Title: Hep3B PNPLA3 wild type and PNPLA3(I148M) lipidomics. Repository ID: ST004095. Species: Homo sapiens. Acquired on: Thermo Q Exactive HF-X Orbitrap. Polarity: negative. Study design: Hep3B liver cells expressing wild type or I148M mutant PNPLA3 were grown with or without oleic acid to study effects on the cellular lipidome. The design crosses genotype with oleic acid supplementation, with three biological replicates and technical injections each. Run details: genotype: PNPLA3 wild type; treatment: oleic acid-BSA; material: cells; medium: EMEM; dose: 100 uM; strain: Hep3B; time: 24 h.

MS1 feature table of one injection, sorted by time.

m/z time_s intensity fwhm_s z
852.574 908 5.9e4 8 -
507.478 908 5.4e4 13 -
474.286 908 4.5e4 16 -
827.564 908 4.2e4 20 -
472.917 908 4.2e4 9 -
1260.058 909 4.0e5 5 1
439.416 909 3.5e5 12 1
226.965 909 3.3e5 9 1
523.509 909 2.7e5 11 1
325.184 909 2.3e5 56 1
682.529 909 2.1e5 9 -
411.384 909 1.7e5 11 -
339.200 909 1.4e5 26 1
481.162 909 1.3e5 13 1
248.887 909 1.2e5 11 -
368.962 909 1.1e5 12 -
511.473 909 1.1e5 14 -
1289.845 909 9.2e4 6 1
483.442 909 8.8e4 12 -
757.647 909 8.1e4 9 1
255.233 909 8.0e4 13 -
404.929 909 7.8e4 11 -
611.562 909 7.3e4 12 -
257.212 909 7.3e4 10 -
465.431 909 6.7e4 12 -
681.618 909 6.3e4 12 -
593.588 909 5.2e4 10 -
466.900 909 5.2e4 6 -
567.536 909 5.0e4 14 -
355.322 909 5.0e4 8 -
424.912 909 4.8e4 11 -
356.924 909 4.7e4 11 -
525.490 909 4.6e4 5 -
478.163 909 4.4e4 13 -
549.525 909 4.3e4 10 -
495.478 909 4.0e5 12 1
509.494 909 3.5e5 12 1
232.986 909 3.2e5 13 -
701.584 909 3.0e5 12 1
264.934 909 2.5e5 12 -
